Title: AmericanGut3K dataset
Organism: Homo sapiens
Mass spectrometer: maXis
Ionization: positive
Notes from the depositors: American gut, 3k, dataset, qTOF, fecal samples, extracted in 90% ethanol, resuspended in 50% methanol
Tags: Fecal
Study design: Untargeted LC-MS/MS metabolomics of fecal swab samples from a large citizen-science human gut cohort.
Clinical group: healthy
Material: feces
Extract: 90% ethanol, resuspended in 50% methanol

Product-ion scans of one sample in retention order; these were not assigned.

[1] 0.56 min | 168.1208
84.9588(18%)
89.0580(19%)
120.9772(3%)
124.0711(3%)
125.9788(4%)
126.9498(3%)
133.0874(4%)
149.0678(4%)
150.0551(3%)
151.0938(100%)
152.0959(2%)
168.1212(3%)

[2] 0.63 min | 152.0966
89.0576(100%)
90.0609(28%)
95.0805(4%)
107.0659(5%)
121.9250(4%)
128.0156(5%)
129.0435(4%)
132.1570(4%)
133.0854(11%)
136.0366(3%)

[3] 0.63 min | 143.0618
79.0534(57%)
97.0613(47%)
97.9635(98%)
98.0641(59%)
105.9601(45%)
113.9714(100%)
117.9851(94%)
125.0236(33%)
138.0042(47%)
143.0630(88%)

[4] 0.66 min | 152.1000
89.0577(100%)
90.0585(14%)
133.0818(5%)
134.0935(5%)
148.9874(3%)

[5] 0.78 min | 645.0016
263.0515(31%)
286.9170(26%)
287.8493(31%)
291.0688(29%)
379.9448(40%)
419.8894(24%)
470.8447(26%)
472.9553(26%)
509.7229(24%)
512.8038(37%)
527.1348(27%)
603.0446(26%)
615.8796(42%)
645.0082(100%)

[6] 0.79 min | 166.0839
84.9557(9%)
96.0523(4%)
102.9736(6%)
114.9710(5%)
119.9713(4%)
120.0428(4%)
120.0788(100%)
121.0854(4%)
124.0917(7%)
125.9834(16%)
131.0507(9%)
143.9911(4%)
145.0204(5%)
166.0849(78%)

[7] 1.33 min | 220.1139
90.0537(29%)
118.0379(5%)
119.0479(6%)
124.0729(6%)
139.9196(5%)
142.0830(5%)
149.0537(4%)
158.1234(6%)
163.0344(6%)
177.9295(5%)
184.0973(11%)
198.0546(5%)
202.1054(28%)
220.1162(100%)

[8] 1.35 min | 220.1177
84.9580(5%)
86.0953(3%)
90.0524(15%)
91.0495(3%)
98.0221(9%)
107.0756(4%)
124.0719(11%)
172.9378(3%)
184.0922(16%)
198.9454(6%)
202.1469(3%)
206.9140(4%)
218.0790(5%)
220.1148(100%)

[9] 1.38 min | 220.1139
83.0824(5%)
90.0501(27%)
95.0476(5%)
116.0318(7%)
124.0760(8%)
125.0758(13%)
163.9099(7%)
178.9156(6%)
178.9625(4%)
184.0886(7%)
196.0198(5%)
220.1139(100%)

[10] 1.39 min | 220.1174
90.0533(27%)
103.0733(7%)
116.0372(4%)
124.0742(6%)
136.9274(2%)
163.0168(4%)
169.0163(3%)
177.0211(6%)
184.1005(9%)
188.9865(5%)
202.1092(15%)
203.1063(7%)
203.1761(3%)
220.1150(100%)

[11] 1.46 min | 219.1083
87.0789(17%)
90.0535(12%)
128.9476(10%)
128.9879(14%)
134.9546(15%)
177.0186(20%)
183.0630(14%)
184.0940(38%)
201.8588(18%)
202.1074(11%)
217.1044(100%)
219.1047(77%)

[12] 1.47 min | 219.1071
90.0562(20%)
183.0104(24%)
184.0948(80%)
194.9406(29%)
196.9213(18%)
200.0898(33%)
201.1081(27%)
202.1054(32%)
204.0844(25%)
217.0995(100%)

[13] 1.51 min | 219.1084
90.0597(17%)
130.9998(19%)
141.9523(12%)
158.1142(12%)
165.0428(17%)
176.9283(16%)
189.0343(12%)
200.0029(19%)
217.1027(100%)
219.1068(58%)

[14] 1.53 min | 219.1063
101.0928(17%)
136.9282(14%)
158.1156(12%)
176.9044(13%)
184.0607(11%)
190.9497(14%)
194.9314(12%)
212.9465(14%)
217.0996(100%)
219.1056(69%)

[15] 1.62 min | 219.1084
97.0981(14%)
153.0741(10%)
164.9007(11%)
193.0638(11%)
206.0258(18%)
217.0994(100%)
219.1098(53%)

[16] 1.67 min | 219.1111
129.0541(15%)
137.0071(19%)
147.0189(25%)
156.9546(16%)
176.9345(16%)
185.9294(22%)
214.9292(21%)
217.1021(93%)
219.1073(100%)

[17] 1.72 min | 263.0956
99.9846(7%)
127.0369(6%)
135.9672(8%)
159.0311(5%)
173.0814(9%)
179.0495(5%)
186.8667(5%)
204.0927(7%)
221.1364(8%)
231.0429(5%)
233.0745(11%)
246.0596(5%)
263.0928(100%)

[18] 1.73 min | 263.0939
136.9319(4%)
139.0506(8%)
169.0038(7%)
199.1001(5%)
200.0993(6%)
217.0461(5%)
219.9177(5%)
232.0737(25%)
236.0703(4%)
241.0139(4%)
244.9299(6%)
245.2276(4%)
245.9263(7%)
263.0925(100%)

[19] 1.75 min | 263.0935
137.9711(8%)
148.0744(7%)
172.9712(6%)
173.0807(5%)
184.0444(5%)
205.0755(6%)
211.0137(5%)
223.0712(6%)
233.0825(10%)
239.8842(5%)
245.0818(5%)
257.0036(5%)
261.1271(11%)
263.0936(100%)

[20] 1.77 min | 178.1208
91.0518(10%)
117.0382(6%)
119.0252(5%)
119.0468(14%)
120.9859(6%)
127.0068(9%)
131.0032(8%)
158.9789(9%)
178.1216(100%)

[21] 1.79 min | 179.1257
117.0562(77%)
119.0467(100%)
132.9570(34%)
157.9730(31%)
162.0172(26%)
179.1246(90%)

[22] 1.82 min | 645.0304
127.0481(56%)
225.0150(63%)
273.9301(91%)
312.0432(72%)
314.9557(84%)
354.9801(69%)
481.2406(75%)
505.8942(56%)
567.1932(50%)
576.6663(100%)
579.2050(75%)
585.0892(72%)
624.9537(56%)

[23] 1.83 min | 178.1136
88.0104(22%)
91.0517(18%)
119.0467(100%)
141.9575(11%)

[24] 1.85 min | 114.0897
90.9458(10%)
96.0400(2%)
96.0784(4%)
100.9431(8%)
108.9575(4%)
114.0896(100%)

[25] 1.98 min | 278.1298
83.0505(8%)
114.0566(7%)
116.0679(10%)
139.0882(7%)
194.9356(9%)
198.8885(6%)
233.0673(8%)
234.9442(6%)
244.0506(7%)
244.9450(10%)
258.9604(6%)
259.0880(21%)
259.1135(100%)
260.1084(8%)

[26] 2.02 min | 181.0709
87.0408(9%)
97.9652(7%)
111.9646(7%)
123.0379(7%)
124.0472(17%)
138.9529(6%)
139.9275(6%)
141.8505(5%)
178.9929(7%)
181.0704(100%)

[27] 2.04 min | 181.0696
84.9583(6%)
105.0678(6%)
124.0482(24%)
175.1210(9%)
181.0695(100%)

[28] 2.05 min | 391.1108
106.0259(13%)
124.0381(66%)
147.0676(8%)
167.0305(7%)
199.8579(7%)
200.0906(7%)
229.0348(8%)
243.0456(8%)
267.2641(9%)
268.0749(8%)
327.1571(7%)
333.9497(7%)
349.2203(7%)
391.1147(100%)

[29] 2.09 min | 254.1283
89.0584(28%)
103.0368(16%)
121.0856(3%)
131.0658(5%)
133.0837(32%)
147.0643(2%)
151.0927(5%)
177.1133(8%)
195.1223(3%)
207.1209(24%)
208.1261(2%)
235.1156(6%)
239.1470(100%)

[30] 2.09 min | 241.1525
89.0281(14%)
89.0592(100%)
90.0609(47%)
91.0642(13%)
109.0529(9%)
112.0721(13%)
133.0844(62%)
134.0874(69%)
136.0907(10%)
139.9334(10%)
158.0691(10%)
204.1127(12%)
239.1439(30%)
241.1535(21%)

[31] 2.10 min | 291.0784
109.1029(10%)
133.0174(10%)
136.0705(9%)
165.0827(9%)
205.0153(17%)
222.0196(19%)
231.0822(14%)
247.0797(9%)
249.0377(16%)
272.9848(10%)
289.0865(46%)
289.1646(9%)
289.1863(9%)
291.0773(100%)

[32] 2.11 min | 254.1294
87.0417(5%)
89.0582(32%)
103.0370(39%)
121.0830(11%)
131.0696(7%)
133.0842(46%)
147.0647(7%)
151.0951(4%)
177.1098(7%)
195.1204(3%)
207.1215(22%)
235.1152(12%)
239.1471(100%)
254.1334(2%)

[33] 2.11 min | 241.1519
89.0580(100%)
90.0621(60%)
91.0626(10%)
98.1009(9%)
133.0863(17%)
134.0880(59%)
152.0979(16%)
177.1063(16%)
178.1090(29%)
196.0982(10%)
224.0601(10%)
224.1080(16%)
239.1462(23%)
241.1509(27%)

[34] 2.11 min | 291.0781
123.0401(8%)
136.0718(8%)
157.0374(7%)
163.0173(8%)
186.1290(11%)
195.0547(9%)
196.0565(11%)
211.0927(10%)
212.9190(13%)
221.1909(10%)
231.0787(15%)
247.0369(8%)
289.0878(62%)
291.0797(100%)

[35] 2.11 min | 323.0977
157.0213(10%)
159.0975(12%)
164.0277(9%)
188.0792(9%)
189.0418(16%)
206.0956(11%)
207.0540(12%)
233.0650(12%)
252.9899(10%)
259.0840(10%)
277.0902(100%)
278.0959(26%)
295.0978(12%)
321.1425(15%)

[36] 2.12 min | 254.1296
87.0415(9%)
89.0580(33%)
103.0371(27%)
103.0725(3%)
121.0830(8%)
131.0670(8%)
133.0837(40%)
147.0636(5%)
151.0936(3%)
177.1082(5%)
195.1185(3%)
207.1205(21%)
235.1153(6%)
239.1470(100%)

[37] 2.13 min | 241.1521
89.0581(100%)
90.0628(34%)
96.9737(9%)
100.0744(7%)
101.9710(6%)
133.0833(65%)
134.0864(36%)
152.0993(20%)
178.1093(22%)
180.9727(6%)
209.0631(7%)
222.1132(6%)
239.1471(20%)
241.1510(21%)

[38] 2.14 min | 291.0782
133.0161(9%)
163.0585(11%)
164.9630(18%)
171.0983(11%)
183.0793(11%)
184.1035(11%)
217.1272(10%)
221.0657(9%)
233.0696(11%)
250.1389(9%)
272.2019(11%)
289.0876(100%)
289.1459(8%)
291.0795(35%)

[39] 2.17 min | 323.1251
110.8683(4%)
145.0128(8%)
163.0262(5%)
180.0725(3%)
189.0456(3%)
241.1073(6%)
277.0978(9%)
282.0361(3%)
287.0957(4%)
288.0968(4%)
303.1433(35%)
304.1429(5%)
305.1145(7%)
321.1499(100%)

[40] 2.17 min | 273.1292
87.0414(18%)
98.9775(28%)
184.0968(19%)
185.0615(29%)
189.1033(22%)
213.0070(26%)
215.0879(100%)
222.0258(33%)
222.9467(32%)
227.0933(30%)
243.2478(21%)
244.0894(19%)
271.1228(26%)
273.1303(81%)

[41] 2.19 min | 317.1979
87.0425(100%)
89.0590(7%)
131.0695(23%)
157.0851(10%)
175.0945(74%)
176.0956(9%)
180.0871(6%)
201.1200(6%)
210.1075(6%)
220.1208(6%)
245.1354(10%)
263.1442(69%)
264.1513(11%)
281.1626(11%)

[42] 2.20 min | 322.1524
303.1396(100%)
304.1412(12%)
322.1554(22%)

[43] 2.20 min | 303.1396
158.1138(9%)
166.9262(7%)
176.9867(11%)
182.0579(8%)
215.0806(8%)
229.0492(9%)
231.0217(7%)
247.0093(8%)
259.1890(12%)
269.0371(8%)
280.9687(10%)
301.1203(8%)
301.2157(10%)
303.1394(100%)

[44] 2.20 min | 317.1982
87.0428(100%)
89.0584(5%)
131.0651(11%)
137.9453(3%)
157.0868(5%)
175.0936(48%)
175.1295(3%)
176.0974(9%)
203.0719(4%)
211.9638(3%)
219.1169(6%)
263.1477(55%)
264.1516(6%)
281.1504(7%)

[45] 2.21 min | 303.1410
143.0776(6%)
155.0804(9%)
177.0495(8%)
185.1342(9%)
199.0263(10%)
211.0819(6%)
214.9014(8%)
229.0802(8%)
237.0974(6%)
252.7992(5%)
259.0828(6%)
260.0430(6%)
272.1494(5%)
303.1426(100%)

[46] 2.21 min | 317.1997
87.0420(100%)
95.0451(6%)
113.0560(5%)
131.0690(19%)
139.0764(6%)
175.0943(93%)
176.0951(10%)
219.1184(7%)
242.0755(5%)
245.1294(6%)
263.1450(70%)
264.1516(12%)
281.1597(19%)
298.1811(7%)

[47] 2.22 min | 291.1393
96.0428(12%)
153.1008(7%)
180.0777(7%)
187.0786(7%)
214.0813(8%)
246.1477(9%)
248.1295(6%)
259.1133(48%)
268.0874(10%)
270.9371(7%)
274.1031(6%)
275.1096(8%)
289.0876(6%)
291.1386(100%)

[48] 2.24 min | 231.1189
99.0413(8%)
131.0157(8%)
136.9913(5%)
149.0879(6%)
172.1069(5%)
175.0641(8%)
186.0863(6%)
190.0873(6%)
195.1009(6%)
200.0990(6%)
210.0365(5%)
224.8720(6%)
229.0666(6%)
231.1192(100%)

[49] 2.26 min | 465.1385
101.0627(7%)
139.0765(7%)
274.0698(8%)
305.1430(8%)
317.0059(8%)
339.1846(8%)
340.0659(8%)
356.1007(8%)
365.0990(8%)
423.0396(8%)
427.0661(7%)
463.1355(8%)
463.2202(7%)
465.1345(100%)

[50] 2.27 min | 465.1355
132.0659(5%)
204.0696(5%)
273.0200(5%)
283.1771(6%)
285.1029(5%)
304.1078(5%)
311.0365(5%)
357.0126(5%)
360.1878(5%)
365.2502(5%)
393.0395(5%)
445.2265(5%)
463.1771(5%)
465.1395(100%)

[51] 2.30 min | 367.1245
207.0551(4%)
233.0669(15%)
251.0800(12%)
277.0905(7%)
306.9914(4%)
311.0725(4%)
321.1193(100%)
322.1252(12%)
322.1650(4%)
323.0327(4%)
338.8553(5%)
340.2230(6%)
365.1723(13%)
365.2431(4%)

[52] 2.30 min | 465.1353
147.1098(8%)
219.0653(6%)
233.0674(11%)
247.9284(6%)
255.0679(6%)
260.1186(6%)
267.0224(6%)
283.0708(8%)
319.0772(7%)
396.8145(8%)
429.9685(9%)
437.0660(6%)
463.1285(10%)
465.1345(100%)

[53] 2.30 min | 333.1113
139.0578(16%)
177.0386(6%)
187.0273(6%)
192.0662(7%)
205.0099(7%)
229.0735(6%)
231.0848(7%)
240.0982(8%)
253.1436(7%)
256.9305(6%)
275.1075(7%)
284.0119(6%)
314.1674(7%)
333.1133(100%)

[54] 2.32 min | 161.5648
80.9432(22%)
100.9887(10%)
117.0366(26%)
125.0426(12%)
126.0422(12%)
139.0520(100%)
145.0131(6%)
148.0540(56%)

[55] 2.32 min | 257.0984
84.0421(10%)
98.0657(8%)
118.0725(12%)
140.0677(8%)
142.9887(8%)
203.1031(9%)
207.0974(11%)
212.1014(14%)
215.0294(11%)
237.0392(8%)
239.1495(26%)
241.0559(9%)
241.0875(7%)
257.0972(100%)

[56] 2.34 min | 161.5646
87.0414(8%)
98.9668(6%)
100.9898(17%)
117.0377(9%)
118.9984(13%)
126.0449(21%)
134.1060(8%)
139.0274(6%)
139.0509(100%)
139.1229(11%)
140.0021(8%)
145.0159(17%)
148.0540(21%)
150.0531(9%)

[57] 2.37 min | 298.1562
87.0421(10%)
89.0581(50%)
103.0376(32%)
104.0407(5%)
131.0667(11%)
133.0838(53%)
147.0627(11%)
163.0965(5%)
175.0952(14%)
177.1098(23%)
195.1198(5%)
239.1474(5%)
251.1475(16%)
283.1721(100%)

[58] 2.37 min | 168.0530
84.9560(14%)
100.9862(5%)
102.9679(6%)
125.9847(8%)
126.0399(11%)
133.0276(7%)
139.0500(15%)
145.0120(8%)
149.9654(8%)
168.0533(100%)

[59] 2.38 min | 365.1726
149.0204(2%)
205.0964(2%)
229.0748(2%)
247.1342(2%)
321.1196(3%)
323.0805(3%)
332.6795(3%)
337.1779(2%)
347.1660(42%)
348.1730(8%)
349.1681(2%)
351.0214(3%)
363.1552(8%)
365.1743(100%)

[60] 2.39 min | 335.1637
139.0327(6%)
144.9901(4%)
159.0330(6%)
195.0617(5%)
208.9851(5%)
217.1017(6%)
241.1560(4%)
275.1091(7%)
299.1545(5%)
303.1347(11%)
308.9563(6%)
332.8869(5%)
333.1171(38%)
335.1651(100%)

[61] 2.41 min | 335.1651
80.0476(5%)
121.0458(4%)
135.0036(5%)
202.0835(6%)
217.9906(6%)
242.2386(4%)
269.1193(5%)
283.3087(6%)
303.1462(34%)
304.1457(8%)
318.1256(4%)
319.2933(4%)
333.1154(16%)
335.1650(100%)

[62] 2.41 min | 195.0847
82.9434(6%)
110.0724(11%)
117.0630(7%)
133.0845(7%)
135.0398(16%)
137.0580(6%)
138.0638(9%)
139.0683(5%)
162.8918(8%)
177.9639(4%)
183.9263(4%)
195.0860(100%)

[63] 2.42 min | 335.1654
123.9728(6%)
131.0733(5%)
163.0294(7%)
163.1071(6%)
180.0994(9%)
198.1072(6%)
201.8807(5%)
208.9576(7%)
245.0258(5%)
291.0103(7%)
303.1408(28%)
316.1038(5%)
333.1514(8%)
335.1635(100%)

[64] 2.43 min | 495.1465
213.0128(4%)
235.0653(4%)
239.0810(4%)
240.1637(5%)
265.1017(4%)
266.0643(4%)
269.0488(4%)
375.1922(8%)
385.0768(4%)
450.9406(4%)
453.4494(5%)
469.8319(4%)
493.2201(7%)
495.1495(100%)

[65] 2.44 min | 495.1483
133.1010(6%)
148.0906(7%)
151.1045(7%)
166.0714(6%)
180.0938(11%)
299.1141(5%)
337.0812(6%)
339.2481(6%)
342.0915(6%)
375.1988(11%)
388.2048(6%)
493.1399(6%)
493.2245(8%)
495.1448(100%)

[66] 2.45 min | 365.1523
138.0547(3%)
149.0167(4%)
158.1136(5%)
189.8727(3%)
200.9665(3%)
220.9534(4%)
231.0767(6%)
276.2938(4%)
317.1596(3%)
319.1832(3%)
347.1761(4%)
363.1075(5%)
363.1610(100%)
365.1548(89%)

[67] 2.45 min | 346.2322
89.0582(36%)
133.0840(45%)
134.0875(4%)
177.1104(18%)
178.1144(2%)
221.1370(4%)
239.1483(3%)
283.1728(3%)
327.1999(100%)
328.2030(26%)
329.2028(4%)
344.2272(6%)

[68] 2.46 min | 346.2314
89.0580(28%)
133.0840(39%)
134.0869(3%)
177.1103(15%)
221.1364(6%)
239.1457(3%)
283.1725(3%)
327.1997(100%)
328.2025(28%)
329.2039(5%)
344.2260(7%)

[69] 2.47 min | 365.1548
189.0445(3%)
305.1547(12%)
306.1601(2%)
363.1604(100%)
365.1569(82%)

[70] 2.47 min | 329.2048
89.0581(100%)
90.0610(4%)
133.0840(96%)
134.0870(7%)
177.1099(32%)
178.1157(5%)
195.1216(3%)
221.1375(8%)
222.1414(3%)
239.1476(8%)
283.1733(9%)
327.1994(88%)
329.2054(4%)

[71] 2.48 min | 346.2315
89.0581(26%)
133.0840(31%)
134.0876(3%)
177.1100(14%)
221.1369(5%)
239.1461(3%)
283.1728(3%)
327.1996(100%)
328.2030(24%)
329.2043(5%)
344.2261(7%)

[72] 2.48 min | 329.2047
87.0433(3%)
89.0581(97%)
90.0611(6%)
107.0689(3%)
133.0841(99%)
134.0883(10%)
177.1103(40%)
178.1134(4%)
195.1212(3%)
221.1364(8%)
239.1467(8%)
283.1747(9%)
327.1992(100%)
329.2025(5%)

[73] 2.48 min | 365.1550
305.1546(11%)
363.1610(100%)
365.1570(17%)

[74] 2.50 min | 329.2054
89.0581(92%)
90.0620(5%)
91.0725(2%)
133.0840(100%)
134.0887(10%)
177.1105(40%)
178.1118(4%)
195.1227(2%)
221.1363(8%)
239.1458(8%)
283.1710(9%)
327.2004(85%)
329.2024(4%)

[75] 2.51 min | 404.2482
87.0425(60%)
93.0309(10%)
113.0640(12%)
133.0853(33%)
175.0945(22%)
235.1227(11%)
245.1335(18%)
263.1556(15%)
351.2000(100%)
352.2034(11%)
353.2040(18%)
362.7422(11%)
365.1513(20%)
404.2521(41%)

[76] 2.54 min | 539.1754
111.0215(4%)
133.0845(5%)
175.0948(3%)
341.1453(4%)
379.2018(4%)
386.0596(4%)
419.2241(11%)
420.0611(4%)
430.2593(3%)
437.2281(4%)
536.2234(4%)
537.1833(5%)
537.2449(4%)
539.1741(100%)

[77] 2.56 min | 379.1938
79.0543(6%)
127.0827(6%)
186.9361(7%)
221.0899(6%)
229.1986(7%)
262.0588(6%)
267.1799(8%)
319.1334(11%)
331.1469(7%)
342.0764(9%)
347.1640(13%)
377.1433(32%)
377.1766(16%)
379.1907(100%)

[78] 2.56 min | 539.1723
243.1198(11%)
328.9708(8%)
344.1459(8%)
368.7847(8%)
419.2218(14%)
437.1612(9%)
437.2441(12%)
439.2375(10%)
498.5021(8%)
498.9829(9%)
523.2665(13%)
524.2461(8%)
536.1860(12%)
539.1750(100%)

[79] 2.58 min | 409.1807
171.1173(1%)
219.0677(1%)
222.0772(1%)
228.1277(1%)
275.1133(1%)
306.1465(1%)
328.2113(1%)
343.6756(1%)
355.1537(1%)
357.2764(1%)
363.1594(1%)
407.0714(2%)
407.1886(45%)
409.1819(100%)

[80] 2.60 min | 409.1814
349.1803(12%)
407.1259(2%)
407.1881(100%)
409.1826(67%)

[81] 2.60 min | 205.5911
120.9108(5%)
139.0510(27%)
145.0153(26%)
147.0481(5%)
148.0579(10%)
152.0589(6%)
160.0562(5%)
161.0629(50%)
163.0264(24%)
174.0723(5%)
175.0871(5%)
183.0217(5%)
183.0772(100%)
189.0404(21%)

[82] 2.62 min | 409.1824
349.1813(13%)
407.1877(100%)
409.1841(16%)

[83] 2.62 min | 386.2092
87.0426(2%)
89.0582(36%)
103.0375(7%)
133.0840(35%)
177.1104(17%)
221.1362(4%)
265.1646(3%)
283.1728(4%)
327.2010(4%)
371.2262(100%)
372.2296(7%)

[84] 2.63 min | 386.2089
87.0421(3%)
89.0581(41%)
103.0371(14%)
131.0689(2%)
133.0838(45%)
175.0944(2%)
177.1103(19%)
191.0883(2%)
221.1361(5%)
283.1731(4%)
327.2000(3%)
371.2261(100%)
372.2308(7%)

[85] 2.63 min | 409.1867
349.1812(12%)
350.1851(3%)
407.1876(100%)
409.1877(8%)

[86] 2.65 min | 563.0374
236.0267(3%)
271.0293(11%)
293.0127(100%)
294.0183(15%)
295.0093(9%)
296.0166(3%)
298.1014(3%)
311.0196(3%)
356.2083(3%)
365.1036(3%)
480.8724(3%)
481.2590(28%)
482.2680(3%)
560.2885(3%)

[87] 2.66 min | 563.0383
290.0988(2%)
293.0115(100%)
294.0135(11%)
295.0087(6%)
311.0221(5%)
415.2464(3%)
481.2635(12%)
482.2645(5%)
549.2695(6%)

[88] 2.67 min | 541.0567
116.0319(3%)
156.0104(50%)
157.0125(5%)
197.0619(2%)
227.9359(2%)
269.1476(4%)
271.0293(100%)
271.1004(3%)
272.0326(21%)
273.0298(5%)
302.7091(2%)
326.0580(3%)
373.1558(3%)
443.1292(2%)

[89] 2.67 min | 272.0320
92.0481(12%)
108.0426(11%)
116.0258(5%)
156.0095(100%)
157.0119(5%)
158.0092(3%)
272.0329(8%)

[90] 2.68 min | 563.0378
115.1482(8%)
133.0851(13%)
293.0106(100%)
294.0161(24%)
295.0120(8%)
311.0247(8%)
353.1502(8%)
412.7984(9%)
415.2583(14%)
430.9227(8%)
458.1313(10%)
481.2556(11%)
549.2739(12%)
560.3571(8%)

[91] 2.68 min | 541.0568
89.0570(8%)
108.0441(9%)
156.0107(63%)
241.0839(7%)
271.0287(100%)
272.0306(15%)
342.1227(10%)
386.9803(8%)
411.1625(8%)
415.3333(12%)
434.6623(8%)
480.2523(8%)
485.9296(10%)
495.2183(8%)
